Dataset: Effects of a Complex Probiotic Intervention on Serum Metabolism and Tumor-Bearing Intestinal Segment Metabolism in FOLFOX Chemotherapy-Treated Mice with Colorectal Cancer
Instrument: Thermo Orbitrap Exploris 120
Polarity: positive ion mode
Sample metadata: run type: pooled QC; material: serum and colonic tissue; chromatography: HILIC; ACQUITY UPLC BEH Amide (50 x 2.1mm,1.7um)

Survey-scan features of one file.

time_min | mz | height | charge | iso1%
2.87 | 140.118 | 7.9e4 | - | -
2.88 | 876.110 | 2.9e6 | 1 | 32
2.88 | 523.048 | 2.7e6 | 1 | 15
2.88 | 398.033 | 2.2e6 | - | -
2.88 | 108.011 | 2.0e6 | - | -
2.88 | 163.978 | 1.8e6 | - | -
2.88 | 1018.152 | 1.5e6 | - | -
2.88 | 1143.167 | 1.0e6 | - | -
2.88 | 127.021 | 1.0e6 | - | -
2.88 | 703.575 | 1.0e6 | 1 | 47
2.88 | 648.063 | 9.4e5 | 1 | 50
2.88 | 539.019 | 9.4e5 | 1 | 17
2.88 | 768.122 | 7.4e5 | - | -
2.88 | 688.588 | 7.3e5 | - | -
2.88 | 585.555 | 7.3e5 | 2 | 42
2.88 | 697.101 | 6.4e5 | - | -
2.88 | 593.541 | 6.1e5 | 1 | 53
2.88 | 122.081 | 5.7e5 | - | -
2.88 | 656.047 | 5.7e5 | 1 | 63
2.88 | 1020.154 | 5.4e5 | - | -
2.88 | 698.100 | 5.3e5 | - | -
2.88 | 718.556 | 5.2e5 | 2 | 49
2.88 | 127.019 | 5.2e5 | - | -
2.88 | 710.569 | 5.1e5 | 1 | 50
2.88 | 719.555 | 5.1e5 | - | -
2.88 | 1023.105 | 5.0e5 | 1 | 58
2.88 | 204.995 | 4.7e5 | - | -
2.88 | 781.063 | 4.4e5 | 1 | 77
2.88 | 813.684 | 4.2e5 | 1 | 54
2.88 | 218.092 | 4.2e5 | - | -
2.88 | 770.069 | 4.1e5 | - | -
2.88 | 378.046 | 4.1e5 | - | -
2.88 | 699.576 | 4.0e5 | 1 | 55
2.88 | 832.577 | 3.5e5 | 1 | 71
2.88 | 518.093 | 3.4e5 | - | -
2.88 | 496.340 | 3.3e5 | - | -
2.88 | 896.082 | 3.1e5 | 1 | 49
2.88 | 758.570 | 3.1e5 | - | -
2.88 | 273.018 | 3.0e5 | - | -
2.88 | 895.084 | 2.9e5 | - | -
2.88 | 143.048 | 2.8e5 | - | -
2.88 | 400.029 | 2.7e5 | - | -
2.88 | 835.583 | 2.6e5 | 1 | 68
2.88 | 731.607 | 2.5e5 | - | -
2.88 | 824.592 | 2.4e5 | 2 | 55
2.88 | 843.569 | 2.4e5 | - | -
2.88 | 887.097 | 2.4e5 | 1 | 71
2.88 | 782.566 | 2.3e5 | - | -
2.88 | 1021.093 | 2.3e5 | 1 | 96
2.88 | 844.569 | 2.2e5 | - | -
2.88 | 634.594 | 2.1e5 | - | -
2.88 | 524.371 | 2.1e5 | - | -
2.88 | 708.063 | 2.0e5 | 1 | 51
2.88 | 1039.078 | 1.9e5 | - | -
2.88 | 237.087 | 1.9e5 | - | -
2.88 | 638.069 | 1.8e5 | - | -
2.88 | 656.548 | 1.8e5 | - | -
2.88 | 648.563 | 1.8e5 | - | -
2.88 | 594.040 | 1.8e5 | - | -
2.88 | 1020.094 | 1.7e5 | - | -
2.88 | 1148.115 | 1.7e5 | - | -
2.88 | 906.077 | 1.7e5 | 1 | 72
2.88 | 219.076 | 1.7e5 | - | -
2.88 | 777.069 | 1.7e5 | - | -
2.88 | 781.561 | 1.7e5 | - | -
2.88 | 144.066 | 1.7e5 | - | -
2.88 | 223.006 | 1.5e5 | - | -
2.88 | 74.060 | 1.5e5 | - | -
2.88 | 163.050 | 1.4e5 | - | -
2.88 | 700.076 | 1.4e5 | - | -
2.88 | 183.076 | 1.4e5 | - | -
2.88 | 961.595 | 1.2e5 | - | -
2.88 | 726.536 | 1.1e5 | - | -
2.88 | 787.669 | 1.1e5 | - | -
2.88 | 958.091 | 9.7e4 | 2 | 154
2.88 | 968.584 | 9.6e4 | - | -
2.88 | 92.017 | 8.9e4 | - | -
2.89 | 89.035 | 1.1e6 | - | -
2.89 | 143.118 | 9.4e5 | - | -
2.89 | 707.562 | 5.4e5 | 1 | 56
2.89 | 114.066 | 5.0e5 | - | -
2.89 | 101.071 | 4.0e5 | - | -
2.89 | 168.077 | 3.0e5 | - | -
2.89 | 762.083 | 2.3e5 | 2 | 74
2.89 | 255.134 | 2.3e5 | - | -
2.89 | 957.591 | 2.1e5 | 1 | 71
2.89 | 645.556 | 2.1e5 | - | -
2.89 | 969.583 | 1.8e5 | - | -
2.89 | 88.039 | 1.8e5 | - | -
2.89 | 833.073 | 1.7e5 | 2 | 143
2.89 | 130.050 | 1.6e5 | - | -
2.89 | 770.568 | 1.5e5 | - | -
2.89 | 309.166 | 1.3e5 | - | -
2.89 | 1029.096 | 1.3e5 | - | -
2.89 | 1013.110 | 1.2e5 | - | -
2.89 | 235.071 | 1.1e5 | - | -
2.89 | 1083.599 | 1.1e5 | - | -
2.89 | 526.432 | 7.9e4 | - | -
2.90 | 147.113 | 3.1e6 | - | -
2.90 | 157.097 | 2.7e6 | - | -
2.90 | 171.076 | 1.9e6 | 1 | 9
2.90 | 168.044 | 8.4e5 | - | -
2.90 | 84.081 | 4.4e5 | - | -
2.90 | 227.103 | 3.4e5 | - | -
2.90 | 266.054 | 3.4e5 | - | -
2.90 | 771.068 | 3.4e5 | 1 | 46
2.90 | 274.165 | 3.3e5 | - | -
2.90 | 249.098 | 3.0e5 | - | -
2.90 | 126.091 | 2.6e5 | - | -
2.90 | 190.082 | 2.6e5 | - | -
2.90 | 115.087 | 2.0e5 | - | -
2.90 | 145.097 | 2.0e5 | - | -
2.90 | 168.066 | 1.6e5 | - | -
2.90 | 84.044 | 1.5e5 | - | -
2.90 | 279.134 | 1.1e5 | - | -
2.90 | 178.071 | 9.7e4 | - | -
2.90 | 174.113 | 9.6e4 | - | -
2.90 | 161.092 | 9.4e4 | - | -
2.91 | 396.023 | 3.4e6 | - | -
2.91 | 383.116 | 1.1e6 | 1 | 14
2.91 | 582.547 | 9.5e5 | 1 | 56
2.91 | 180.087 | 8.1e5 | - | -
2.91 | 457.532 | 7.7e5 | 1 | 32
2.91 | 520.039 | 6.3e5 | 1 | 43
2.91 | 645.055 | 6.2e5 | 1 | 59
2.91 | 198.097 | 5.7e5 | - | -
2.91 | 133.097 | 5.6e5 | - | -
2.91 | 250.080 | 5.2e5 | - | -
2.91 | 160.097 | 5.1e5 | - | -
2.91 | 789.047 | 4.5e5 | - | -
2.91 | 244.108 | 4.3e5 | - | -
2.91 | 574.559 | 4.0e5 | 2 | 42
2.91 | 162.076 | 3.9e5 | - | -
2.91 | 914.061 | 3.7e5 | 1 | 31
2.91 | 637.070 | 3.4e5 | - | -
2.91 | 152.071 | 2.8e5 | - | -
2.91 | 99.092 | 2.8e5 | - | -
2.91 | 575.558 | 2.4e5 | - | -
2.91 | 352.129 | 2.2e5 | - | -
2.91 | 520.540 | 1.7e5 | - | -
2.91 | 286.108 | 1.4e5 | - | -
2.91 | 458.033 | 1.4e5 | - | -
2.91 | 791.043 | 1.4e5 | - | -
2.91 | 127.123 | 8.9e4 | - | -
2.92 | 395.526 | 2.4e6 | - | -
2.92 | 344.032 | 1.9e6 | 1 | 9
2.92 | 469.047 | 1.6e6 | 1 | 11
2.92 | 270.010 | 1.6e6 | - | -
2.92 | 398.021 | 1.2e6 | - | -
2.92 | 328.055 | 8.6e5 | - | -
2.92 | 524.096 | 7.4e5 | - | -
2.92 | 397.021 | 7.4e5 | - | -
2.92 | 332.517 | 7.1e5 | - | -
2.92 | 396.524 | 6.7e5 | - | -
2.92 | 276.101 | 5.2e5 | - | -
2.92 | 664.031 | 5.0e5 | 1 | 35
2.92 | 453.070 | 5.0e5 | - | -
2.92 | 288.983 | 4.4e5 | - | -
2.92 | 160.037 | 4.4e5 | - | -
2.92 | 263.061 | 4.2e5 | - | -
2.92 | 88.076 | 3.8e5 | - | -
2.92 | 400.016 | 3.1e5 | - | -
2.92 | 531.031 | 2.6e5 | - | -
2.92 | 330.010 | 2.6e5 | - | -
2.92 | 459.103 | 1.7e5 | - | -
2.92 | 140.068 | 1.4e5 | - | -
2.92 | 136.062 | 1.4e5 | - | -
2.92 | 306.994 | 1.3e5 | - | -
2.93 | 390.106 | 1.2e6 | - | -
2.93 | 72.081 | 1.1e6 | - | -
2.93 | 406.080 | 1.1e6 | - | -
2.93 | 279.039 | 9.2e5 | - | -
2.93 | 263.074 | 6.9e5 | - | -
2.93 | 282.013 | 4.3e5 | - | -
2.93 | 74.024 | 3.9e5 | - | -
2.93 | 302.085 | 3.6e5 | - | -
2.93 | 307.026 | 2.2e5 | - | -
2.93 | 228.084 | 1.5e5 | - | -
2.93 | 595.126 | 1.3e5 | - | -
2.93 | 158.996 | 1.3e5 | - | -
2.93 | 330.098 | 1.0e5 | - | -
2.93 | 457.162 | 8.8e4 | - | -
2.93 | 266.173 | 8.6e4 | - | -
2.93 | 315.087 | 7.4e4 | - | -
2.93 | 126.066 | 7.0e4 | - | -
2.93 | 184.003 | 6.9e4 | - | -
2.95 | 148.097 | 2.6e6 | 1 | 6
2.95 | 243.095 | 1.2e6 | - | -
2.95 | 127.098 | 1.2e6 | 1 | 6
2.95 | 359.125 | 5.3e5 | 1 | 16
2.95 | 153.088 | 4.1e5 | - | -
2.95 | 274.274 | 2.9e5 | - | -
2.95 | 180.049 | 2.5e5 | - | -
2.95 | 363.090 | 2.4e5 | - | -
2.95 | 169.986 | 1.8e5 | - | -
2.95 | 386.124 | 1.8e5 | - | -
2.95 | 288.087 | 1.5e5 | - | -
2.95 | 189.160 | 1.5e5 | - | -
2.95 | 241.093 | 1.4e5 | - | -
2.95 | 232.118 | 1.1e5 | - | -
2.95 | 202.069 | 1.0e5 | - | -
2.95 | 203.150 | 7.7e4 | - | -
2.96 | 169.058 | 7.4e5 | - | -
2.96 | 318.059 | 2.8e5 | 1 | 18
2.96 | 269.110 | 2.4e5 | - | -
2.96 | 365.047 | 1.3e5 | - | -
2.96 | 279.048 | 1.2e5 | - | -
2.96 | 197.140 | 1.2e5 | - | -
2.96 | 378.129 | 1.2e5 | - | -
2.96 | 141.005 | 8.9e4 | - | -
2.96 | 145.109 | 8.7e4 | - | -
2.96 | 260.149 | 8.4e4 | - | -
2.96 | 166.051 | 7.9e4 | - | -
2.96 | 116.082 | 7.5e4 | - | -
2.96 | 290.269 | 5.9e4 | - | -
2.97 | 130.098 | 8.4e5 | 1 | 6
2.97 | 262.165 | 6.0e5 | - | -
2.97 | 129.066 | 4.6e5 | - | -
2.97 | 145.134 | 3.4e5 | - | -
2.97 | 196.023 | 3.3e5 | - | -
2.97 | 216.054 | 3.2e5 | - | -
2.97 | 147.076 | 3.0e5 | - | -
2.97 | 200.023 | 2.8e5 | - | -
2.97 | 146.081 | 2.4e5 | - | -
2.97 | 184.090 | 2.3e5 | - | -
2.97 | 119.084 | 1.9e5 | - | -
2.97 | 234.027 | 1.7e5 | - | -
2.97 | 200.077 | 1.6e5 | - | -
2.97 | 379.064 | 1.4e5 | - | -
2.97 | 144.138 | 1.4e5 | - | -
2.97 | 302.064 | 1.3e5 | - | -
2.97 | 185.960 | 1.3e5 | - | -
2.97 | 142.086 | 1.2e5 | - | -
2.97 | 309.138 | 1.2e5 | - | -
2.97 | 116.986 | 1.0e5 | - | -
2.97 | 183.085 | 9.1e4 | - | -
2.97 | 180.979 | 9.1e4 | - | -
2.97 | 198.124 | 8.7e4 | - | -
2.97 | 225.207 | 8.6e4 | - | -
2.97 | 80.050 | 7.9e4 | - | -
2.97 | 228.196 | 7.6e4 | - | -
2.97 | 308.101 | 7.5e4 | - | -
2.97 | 279.093 | 7.5e4 | - | -
2.97 | 337.143 | 7.4e4 | - | -
2.97 | 179.118 | 7.3e4 | - | -
2.97 | 157.975 | 7.1e4 | - | -
2.97 | 184.045 | 6.8e4 | - | -
2.97 | 81.045 | 6.3e4 | - | -
2.97 | 614.485 | 6.2e4 | - | -
2.97 | 175.985 | 6.0e4 | - | -
2.98 | 188.128 | 3.1e6 | 1 | 8
2.98 | 375.099 | 7.7e5 | 1 | 15
2.98 | 144.102 | 7.3e5 | - | -
2.98 | 162.113 | 7.3e5 | - | -
2.98 | 446.136 | 4.1e5 | - | -
2.98 | 402.098 | 2.7e5 | - | -
2.98 | 356.147 | 2.1e5 | - | -
2.98 | 304.061 | 1.8e5 | - | -
2.98 | 172.097 | 1.5e5 | - | -
2.98 | 497.319 | 1.4e5 | - | -
2.98 | 473.136 | 1.2e5 | - | -
2.98 | 126.990 | 1.1e5 | - | -
2.98 | 346.072 | 1.1e5 | - | -
2.98 | 158.973 | 1.0e5 | - | -
2.98 | 228.098 | 9.5e4 | - | -
2.98 | 517.173 | 9.0e4 | - | -
2.98 | 205.086 | 7.6e4 | - | -
2.99 | 318.191 | 1.1e6 | - | -
2.99 | 293.063 | 7.9e5 | - | -
2.99 | 180.102 | 2.1e5 | - | -
2.99 | 380.256 | 1.3e5 | - | -
2.99 | 121.105 | 1.1e5 | - | -
3.00 | 267.111 | 1.7e6 | - | -
3.00 | 241.155 | 1.2e6 | - | -
3.00 | 182.081 | 6.8e5 | - | -
3.00 | 226.084 | 2.1e5 | - | -
3.01 | 279.110 | 1.4e6 | - | -
3.01 | 294.929 | 1.2e6 | - | -
3.01 | 278.952 | 5.2e5 | - | -
3.01 | 347.941 | 3.9e5 | - | -
3.01 | 205.121 | 3.6e5 | - | -
3.01 | 201.934 | 3.3e5 | - | -
3.01 | 249.964 | 2.3e5 | - | -
3.01 | 208.014 | 1.6e5 | - | -
3.01 | 280.949 | 1.5e5 | - | -
3.03 | 731.964 | 1.7e6 | - | -
3.03 | 316.920 | 1.6e6 | - | -
3.03 | 389.952 | 1.3e6 | - | -
3.03 | 392.906 | 1.3e6 | 1 | 10
3.03 | 766.722 | 1.1e6 | - | -
3.03 | 414.897 | 1.0e6 | - | -
3.03 | 180.872 | 9.1e5 | - | -
3.03 | 630.783 | 7.9e5 | - | -
3.03 | 291.975 | 7.8e5 | - | -
3.03 | 487.930 | 5.5e5 | - | -
3.03 | 166.951 | 5.1e5 | - | -
3.03 | 768.702 | 5.0e5 | 1 | 33
3.03 | 570.761 | 5.0e5 | 1 | 31
3.03 | 274.852 | 5.0e5 | - | -
3.03 | 376.929 | 4.8e5 | 1 | 21
3.03 | 429.887 | 4.1e5 | - | -
3.03 | 474.803 | 4.0e5 | - | -
3.03 | 454.833 | 3.6e5 | - | -
3.03 | 391.950 | 3.5e5 | - | -
3.03 | 257.993 | 3.1e5 | - | -
3.03 | 356.856 | 3.1e5 | - | -
3.03 | 520.036 | 3.0e5 | - | -
3.03 | 770.680 | 3.0e5 | - | -
3.03 | 237.892 | 2.9e5 | - | -
3.03 | 767.715 | 2.9e5 | - | -
3.03 | 374.809 | 2.7e5 | - | -
3.03 | 670.719 | 2.7e5 | - | -
3.03 | 588.860 | 2.6e5 | - | -
3.03 | 256.982 | 2.6e5 | - | -
3.03 | 225.970 | 2.5e5 | - | -
3.03 | 182.058 | 2.0e5 | - | -
3.03 | 473.782 | 2.0e5 | - | -
3.03 | 527.866 | 2.0e5 | - | -
3.03 | 572.740 | 2.0e5 | - | -
3.03 | 489.928 | 2.0e5 | - | -
3.03 | 296.927 | 1.9e5 | - | -
3.03 | 293.973 | 1.9e5 | - | -
3.03 | 474.765 | 1.8e5 | - | -
3.03 | 433.845 | 1.6e5 | - | -
3.03 | 220.941 | 1.6e5 | - | -
3.03 | 492.881 | 1.4e5 | - | -
3.03 | 572.884 | 1.4e5 | - | -
3.03 | 362.905 | 1.4e5 | - | -
3.03 | 574.741 | 1.3e5 | - | -
3.03 | 411.877 | 1.3e5 | - | -
3.03 | 221.957 | 1.1e5 | - | -
3.03 | 416.761 | 1.1e5 | - | -
3.03 | 98.926 | 1.1e5 | - | -
3.03 | 547.361 | 1.0e5 | - | -
3.03 | 165.930 | 9.1e4 | - | -
3.04 | 568.783 | 3.0e6 | 1 | 9
3.04 | 96.928 | 2.3e6 | - | -
3.04 | 764.737 | 2.1e6 | - | -
3.04 | 486.838 | 2.0e6 | - | -
3.04 | 724.803 | 1.9e6 | - | -
3.04 | 583.891 | 1.6e6 | - | -
3.04 | 330.819 | 1.5e6 | - | -
3.04 | 428.796 | 1.5e6 | - | -
3.04 | 192.907 | 1.4e6 | - | -
3.04 | 205.998 | 1.4e6 | - | -
3.04 | 485.913 | 1.3e6 | - | -
3.04 | 130.086 | 1.3e6 | - | -
3.04 | 584.815 | 1.1e6 | - | -
3.04 | 628.801 | 1.1e6 | 1 | 26
3.04 | 218.943 | 1.1e6 | - | -
3.04 | 726.804 | 1.1e6 | - | -
3.04 | 862.715 | 1.0e6 | - | -
3.04 | 493.075 | 1.0e6 | - | -
3.04 | 336.890 | 9.6e5 | - | -
3.04 | 822.780 | 8.7e5 | 1 | 30
3.04 | 488.836 | 8.7e5 | - | -
3.04 | 608.718 | 8.6e5 | - | -
3.04 | 401.952 | 8.0e5 | - | -
3.04 | 472.785 | 7.4e5 | - | -
3.04 | 526.773 | 7.0e5 | - | -
3.04 | 532.846 | 6.8e5 | - | -
3.04 | 668.738 | 6.7e5 | 1 | 44
3.04 | 962.677 | 6.6e5 | - | -
3.04 | 586.813 | 6.6e5 | - | -
3.04 | 512.874 | 6.3e5 | - | -
3.04 | 139.915 | 5.8e5 | - | -
3.04 | 510.741 | 5.7e5 | - | -
3.04 | 238.913 | 5.6e5 | - | -
3.04 | 525.849 | 5.5e5 | - | -
3.04 | 624.750 | 5.5e5 | - | -
3.04 | 804.672 | 5.4e5 | - | -
3.04 | 706.695 | 5.3e5 | - | -
3.04 | 530.826 | 5.0e5 | 1 | 42
3.04 | 487.911 | 4.8e5 | - | -
3.04 | 610.720 | 4.4e5 | - | -
3.04 | 964.659 | 4.4e5 | - | -
3.04 | 490.884 | 4.4e5 | - | -
3.04 | 140.936 | 4.1e5 | - | -
3.04 | 630.807 | 3.9e5 | - | -
3.04 | 610.851 | 3.9e5 | - | -
3.04 | 434.867 | 3.6e5 | - | -
3.04 | 541.880 | 3.4e5 | - | -
3.04 | 303.975 | 3.4e5 | - | -
3.04 | 474.784 | 3.3e5 | - | -
3.04 | 632.788 | 3.1e5 | - | -
3.04 | 650.787 | 3.0e5 | - | -
3.04 | 194.905 | 2.9e5 | - | -
3.04 | 552.809 | 2.9e5 | - | -
3.04 | 416.895 | 2.8e5 | - | -
3.04 | 388.861 | 2.7e5 | - | -
3.04 | 318.918 | 2.7e5 | - | -
3.04 | 288.027 | 2.6e5 | - | -
3.04 | 318.878 | 2.6e5 | - | -
3.04 | 632.761 | 2.6e5 | - | -
3.04 | 512.741 | 2.5e5 | - | -
3.04 | 514.872 | 2.4e5 | - | -
3.04 | 623.825 | 2.2e5 | - | -
3.04 | 443.903 | 2.0e5 | - | -
3.04 | 334.873 | 1.9e5 | - | -
3.04 | 376.825 | 1.9e5 | - | -
